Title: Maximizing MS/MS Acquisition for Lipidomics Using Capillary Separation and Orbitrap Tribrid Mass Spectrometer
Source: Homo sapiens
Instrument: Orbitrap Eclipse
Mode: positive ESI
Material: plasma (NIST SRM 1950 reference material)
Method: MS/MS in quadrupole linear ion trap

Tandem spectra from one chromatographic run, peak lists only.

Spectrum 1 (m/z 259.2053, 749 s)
peak 56.9650 I=589; peak 80.9990 I=483; peak 101.0101 I=999; peak 111.1310 I=505; peak 121.0340 I=538; peak 128.9581 I=862; peak 147.0010 I=693; peak 157.0090 I=558; peak 158.9121 I=523; peak 171.1430 I=478; peak 173.0430 I=891; peak 175.1220 I=948; peak 185.0810 I=767; peak 199.2030 I=826; peak 203.2400 I=596; peak 214.9520 I=758; peak 216.9670 I=658; peak 241.2090 I=742.

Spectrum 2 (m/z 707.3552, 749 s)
peak 80.9191 I=49; peak 123.0471 I=126; peak 165.1480 I=62; peak 183.9690 I=55; peak 190.0510 I=50; peak 295.1470 I=190; peak 307.2581 I=71; peak 313.3730 I=63; peak 437.1440 I=999; peak 438.1320 I=428; peak 439.1160 I=349; peak 439.6740 I=51; peak 457.4890 I=45; peak 526.1490 I=97; peak 529.1581 I=78; peak 621.3171 I=92; peak 628.9120 I=47; peak 663.1721 I=59.

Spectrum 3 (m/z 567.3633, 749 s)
peak 101.9901 I=275; peak 119.1421 I=409; peak 123.0371 I=668; peak 135.1200 I=347; peak 149.0950 I=306; peak 166.1530 I=595; peak 202.0650 I=999; peak 284.1790 I=654; peak 285.0611 I=514; peak 339.2101 I=349; peak 425.8391 I=288; peak 426.2780 I=569; peak 507.1270 I=308; peak 511.2500 I=322; peak 517.5391 I=267; peak 526.4841 I=834; peak 527.3750 I=318; peak 549.2310 I=740.

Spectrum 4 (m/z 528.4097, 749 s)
peak 70.9770 I=67; peak 85.0601 I=42; peak 86.9100 I=47; peak 89.0610 I=146; peak 114.1171 I=999; peak 119.0920 I=274; peak 133.0320 I=228; peak 134.9301 I=67; peak 177.1830 I=44; peak 283.1210 I=59; peak 327.1620 I=139; peak 330.9970 I=175; peak 331.3420 I=82; peak 347.8930 I=46; peak 387.1950 I=164; peak 493.2260 I=42; peak 510.3011 I=50; peak 511.2020 I=75.

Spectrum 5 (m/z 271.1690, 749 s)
peak 54.9361 I=585; peak 57.0200 I=874; peak 69.0500 I=704; peak 80.9540 I=705; peak 83.0880 I=608; peak 88.0330 I=789; peak 97.1220 I=667; peak 98.9930 I=575; peak 108.9910 I=814; peak 123.0540 I=539; peak 130.0590 I=569; peak 137.1120 I=423; peak 142.0710 I=880; peak 147.0420 I=583; peak 168.9900 I=451; peak 197.0380 I=631; peak 229.2631 I=418; peak 253.1680 I=999.

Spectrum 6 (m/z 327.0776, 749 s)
peak 73.0360 I=134; peak 81.0260 I=102; peak 84.0510 I=52; peak 84.9410 I=54; peak 91.0860 I=68; peak 98.9870 I=270; peak 121.1290 I=87; peak 123.0601 I=102; peak 171.1270 I=47; peak 202.1840 I=204; peak 221.1261 I=807; peak 224.9951 I=297; peak 226.9361 I=58; peak 228.2230 I=66; peak 233.1751 I=48; peak 233.7860 I=51; peak 239.1650 I=999; peak 250.8070 I=65.

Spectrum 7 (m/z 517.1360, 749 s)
peak 85.0380 I=98; peak 102.1281 I=999; peak 103.0760 I=290; peak 119.0971 I=323; peak 123.0920 I=69; peak 135.0110 I=35; peak 202.0281 I=102; peak 216.1150 I=44; peak 221.1421 I=80; peak 224.7610 I=34; peak 225.1051 I=51; peak 227.0430 I=35; peak 239.0190 I=104; peak 284.2241 I=46; peak 284.7370 I=138; peak 285.2640 I=41; peak 416.3090 I=53; peak 470.9820 I=43.

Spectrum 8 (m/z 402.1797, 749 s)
peak 56.9550 I=430; peak 71.0261 I=999; peak 121.0490 I=320; peak 148.9690 I=740; peak 151.0350 I=304; peak 222.9900 I=536; peak 224.0791 I=691; peak 226.0880 I=752; peak 227.0740 I=745; peak 228.0290 I=800; peak 239.0220 I=285; peak 240.9720 I=559; peak 297.0890 I=408; peak 298.1331 I=687; peak 332.1530 I=500; peak 345.2800 I=514; peak 363.2121 I=330; peak 387.2610 I=291.

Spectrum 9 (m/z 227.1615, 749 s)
peak 55.0131 I=999; peak 56.9071 I=59; peak 67.0370 I=23; peak 69.0110 I=56; peak 73.0991 I=204; peak 81.0161 I=40; peak 85.0930 I=26; peak 95.0480 I=82; peak 97.1010 I=37; peak 107.1030 I=29; peak 109.0701 I=48; peak 121.1380 I=63; peak 123.1640 I=43; peak 141.0491 I=62; peak 169.0590 I=61; peak 171.1280 I=36; peak 199.0480 I=30; peak 209.0500 I=78.

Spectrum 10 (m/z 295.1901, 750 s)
peak 57.0010 I=86; peak 69.0270 I=22; peak 73.0480 I=241; peak 85.0570 I=34; peak 91.0930 I=229; peak 97.0270 I=62; peak 107.0661 I=29; peak 109.1011 I=24; peak 123.0620 I=21; peak 133.0591 I=395; peak 137.0461 I=27; peak 151.0900 I=23; peak 193.1111 I=28; peak 221.1391 I=42; peak 225.0110 I=999; peak 226.9861 I=159; peak 229.0220 I=21; peak 277.1021 I=30.

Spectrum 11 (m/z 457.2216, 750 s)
peak 73.0211 I=54; peak 91.0350 I=40; peak 119.0110 I=999; peak 120.0100 I=94; peak 133.0981 I=43; peak 148.9780 I=182; peak 166.9691 I=147; peak 221.0410 I=161; peak 224.9970 I=265; peak 227.0280 I=51; peak 239.0930 I=233; peak 281.1100 I=34; peak 285.0310 I=20; peak 295.0820 I=77; peak 299.0430 I=228; peak 369.1110 I=30.

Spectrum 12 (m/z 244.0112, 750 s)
peak 54.9491 I=835; peak 57.0090 I=59; peak 57.9580 I=45; peak 72.9710 I=293; peak 83.0910 I=999; peak 84.9740 I=153; peak 102.0500 I=95; peak 103.0650 I=72; peak 111.9830 I=128; peak 129.9450 I=71; peak 132.0800 I=50; peak 142.0520 I=59; peak 157.8421 I=48; peak 159.9081 I=361; peak 188.1150 I=82; peak 215.9950 I=169; peak 226.1080 I=159; peak 233.7631 I=54.

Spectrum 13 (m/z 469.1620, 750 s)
peak 83.0920 I=280; peak 102.0471 I=485; peak 123.0970 I=798; peak 133.0901 I=355; peak 140.1141 I=188; peak 143.0190 I=267; peak 170.9650 I=295; peak 182.1871 I=502; peak 202.1361 I=999; peak 216.0170 I=449; peak 284.2050 I=177; peak 285.0940 I=224; peak 293.1020 I=230; peak 319.1210 I=258; peak 321.2350 I=764; peak 409.1340 I=332; peak 451.1560 I=675; peak 452.2990 I=456.

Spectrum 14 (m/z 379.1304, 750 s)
peak 57.0030 I=238; peak 81.0331 I=431; peak 121.0981 I=313; peak 123.0770 I=630; peak 132.9850 I=317; peak 151.0030 I=224; peak 158.9400 I=238; peak 165.0781 I=273; peak 202.0630 I=537; peak 232.0631 I=587; peak 249.8400 I=211; peak 250.1870 I=252; peak 285.3061 I=367; peak 297.9890 I=286; peak 319.1400 I=558; peak 323.1870 I=217; peak 333.2121 I=348; peak 361.1480 I=999.

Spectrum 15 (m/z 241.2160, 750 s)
peak 55.0191 I=543; peak 56.9631 I=968; peak 68.9080 I=999; peak 71.0340 I=428; peak 80.9610 I=420; peak 83.0780 I=603; peak 85.1060 I=395; peak 93.0130 I=304; peak 95.0810 I=621; peak 97.0920 I=412; peak 104.9771 I=360; peak 123.0340 I=550; peak 135.1390 I=294; peak 141.0121 I=290; peak 149.0031 I=332; peak 171.0690 I=311; peak 185.1540 I=401; peak 223.1200 I=702.

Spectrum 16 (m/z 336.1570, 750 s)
peak 56.9910 I=53; peak 99.1291 I=34; peak 121.0180 I=33; peak 123.0800 I=143; peak 124.1090 I=175; peak 136.0460 I=752; peak 162.0000 I=35; peak 165.1831 I=31; peak 173.0641 I=29; peak 203.9830 I=32; peak 242.0040 I=65; peak 276.0950 I=29; peak 280.1771 I=43; peak 294.1341 I=42; peak 294.7671 I=30; peak 295.0810 I=77; peak 318.0561 I=95; peak 336.1580 I=999.

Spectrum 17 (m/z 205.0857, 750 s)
peak 55.0061 I=169; peak 88.0131 I=114; peak 96.0800 I=127; peak 108.0760 I=168; peak 121.1360 I=154; peak 123.0380 I=149; peak 123.9910 I=118; peak 125.1281 I=99; peak 132.9980 I=157; peak 147.1751 I=132; peak 148.9470 I=327; peak 150.0081 I=460; peak 159.9990 I=165; peak 162.8920 I=196; peak 163.9731 I=596; peak 164.9290 I=999; peak 177.9110 I=111; peak 188.1071 I=258.

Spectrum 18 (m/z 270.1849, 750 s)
peak 54.9630 I=375; peak 55.8941 I=194; peak 56.9340 I=730; peak 69.0180 I=406; peak 71.0230 I=481; peak 83.0271 I=226; peak 84.0350 I=185; peak 88.0680 I=166; peak 90.9580 I=516; peak 95.0571 I=239; peak 98.9591 I=354; peak 100.1230 I=223; peak 109.1001 I=364; peak 110.0680 I=266; peak 119.0970 I=999; peak 123.0551 I=247; peak 158.0471 I=461; peak 167.9551 I=175.

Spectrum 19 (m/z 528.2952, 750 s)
peak 71.0810 I=39; peak 83.0111 I=41; peak 86.9510 I=95; peak 89.0000 I=147; peak 101.0180 I=37; peak 102.0151 I=74; peak 113.9861 I=999; peak 119.0770 I=311; peak 123.1201 I=39; peak 135.0580 I=64; peak 176.9010 I=38; peak 327.0630 I=51; peak 327.3751 I=67; peak 331.3520 I=77; peak 387.2000 I=76; peak 465.2071 I=44; peak 475.3801 I=47; peak 493.5120 I=38.

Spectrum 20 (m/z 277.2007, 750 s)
peak 56.9140 I=421; peak 81.0020 I=66; peak 121.1050 I=79; peak 133.0580 I=291; peak 137.0300 I=157; peak 157.0720 I=156; peak 159.1290 I=131; peak 160.9951 I=165; peak 165.0690 I=415; peak 171.2240 I=193; peak 175.0700 I=141; peak 179.1570 I=143; peak 193.1111 I=207; peak 203.0331 I=86; peak 217.0661 I=66; peak 219.1420 I=80; peak 221.0960 I=999; peak 235.1940 I=523.

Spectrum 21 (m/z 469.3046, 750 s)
peak 95.0701 I=268; peak 100.1261 I=635; peak 123.0960 I=549; peak 142.0220 I=999; peak 156.1941 I=608; peak 184.1380 I=333; peak 250.2870 I=296; peak 261.1260 I=311; peak 327.2080 I=255; peak 330.6590 I=293; peak 370.3190 I=641; peak 396.1690 I=345; peak 399.2750 I=523; peak 406.3770 I=274; peak 410.2211 I=357; peak 416.9861 I=261; peak 452.1091 I=495; peak 453.2191 I=499.

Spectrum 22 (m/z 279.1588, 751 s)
peak 54.9170 I=75; peak 56.9831 I=217; peak 60.9621 I=170; peak 68.9671 I=392; peak 72.9811 I=59; peak 81.0260 I=62; peak 82.9891 I=166; peak 85.0151 I=190; peak 91.0181 I=114; peak 99.0860 I=43; peak 107.0291 I=663; peak 111.0891 I=123; peak 119.1190 I=91; peak 129.0211 I=81; peak 133.0930 I=95; peak 135.0271 I=999; peak 265.0570 I=36; peak 266.9730 I=43.

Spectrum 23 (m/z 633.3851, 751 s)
peak 69.9130 I=275; peak 118.9931 I=264; peak 123.1610 I=718; peak 164.8051 I=275; peak 202.1921 I=860; peak 216.0511 I=999; peak 245.0990 I=309; peak 284.0320 I=231; peak 284.8181 I=232; peak 383.2320 I=257; peak 419.0730 I=515; peak 432.7870 I=271; peak 453.2860 I=353; peak 488.9010 I=228; peak 526.3311 I=451; peak 527.1010 I=227; peak 533.4051 I=635; peak 615.2491 I=635.

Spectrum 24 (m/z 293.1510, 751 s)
peak 56.9880 I=156; peak 101.0380 I=74; peak 101.9040 I=29; peak 122.9670 I=56; peak 124.0390 I=36; peak 137.0841 I=34; peak 156.9951 I=34; peak 160.9670 I=327; peak 164.9480 I=133; peak 171.1510 I=175; peak 175.0690 I=76; peak 179.1210 I=67; peak 203.0450 I=278; peak 221.1801 I=999; peak 236.2310 I=47; peak 238.1450 I=46; peak 276.0991 I=53; peak 277.0911 I=35.

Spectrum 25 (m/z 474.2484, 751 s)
peak 73.0181 I=133; peak 91.0730 I=103; peak 119.0591 I=826; peak 133.0310 I=54; peak 135.0740 I=75; peak 149.0840 I=519; peak 167.0090 I=486; peak 221.0500 I=840; peak 225.0421 I=908; peak 227.0070 I=145; peak 238.1700 I=60; peak 239.0350 I=999; peak 281.0981 I=153; peak 295.0540 I=802; peak 299.0331 I=967; peak 313.0150 I=153; peak 355.0291 I=150; peak 369.1160 I=818.

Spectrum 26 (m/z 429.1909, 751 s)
peak 73.0431 I=189; peak 91.1190 I=138; peak 99.0350 I=418; peak 133.0721 I=999; peak 139.1091 I=63; peak 149.0300 I=107; peak 166.9540 I=117; peak 186.1080 I=60; peak 203.1620 I=141; peak 204.1201 I=185; peak 205.0470 I=60; peak 208.8770 I=121; peak 225.0190 I=53; peak 324.9531 I=57; peak 341.0750 I=128; peak 343.0320 I=62; peak 358.9660 I=646; peak 411.2330 I=55.

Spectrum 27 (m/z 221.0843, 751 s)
peak 56.9340 I=76; peak 73.0441 I=256; peak 74.9690 I=108; peak 83.0930 I=42; peak 91.0771 I=224; peak 93.0291 I=147; peak 95.0600 I=54; peak 105.0890 I=56; peak 109.0020 I=43; peak 121.1170 I=66; peak 123.0661 I=44; peak 135.0260 I=52; peak 145.0961 I=73; peak 148.9570 I=999; peak 177.0840 I=65; peak 180.9550 I=49; peak 205.0480 I=83; peak 209.0080 I=116.

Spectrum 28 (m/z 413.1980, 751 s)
peak 85.0890 I=25; peak 119.1301 I=999; peak 120.0731 I=582; peak 133.0341 I=85; peak 134.0500 I=43; peak 135.1000 I=48; peak 149.0611 I=35; peak 202.1440 I=20; peak 203.2560 I=22; peak 321.2891 I=35; peak 339.1290 I=20; peak 361.2381 I=29.

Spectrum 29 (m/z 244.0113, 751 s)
peak 54.9890 I=246; peak 57.0480 I=113; peak 83.0451 I=192; peak 83.9840 I=239; peak 99.0180 I=288; peak 133.0470 I=113; peak 135.0551 I=133; peak 143.0280 I=122; peak 144.9901 I=192; peak 161.0160 I=342; peak 163.1131 I=160; peak 171.0510 I=114; peak 185.1270 I=190; peak 189.0840 I=999; peak 203.0280 I=167; peak 204.0630 I=291; peak 217.1730 I=168; peak 227.0681 I=196.

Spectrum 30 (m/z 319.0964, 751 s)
peak 74.9630 I=130; peak 95.0770 I=259; peak 98.9140 I=999; peak 104.9230 I=354; peak 109.1411 I=81; peak 121.0591 I=497; peak 123.1030 I=112; peak 128.9900 I=85; peak 133.0830 I=117; peak 135.0420 I=100; peak 137.0620 I=78; peak 148.9310 I=160; peak 165.0150 I=108; peak 178.9910 I=101; peak 225.0610 I=246; peak 241.0610 I=483; peak 291.0850 I=81; peak 301.1520 I=259.
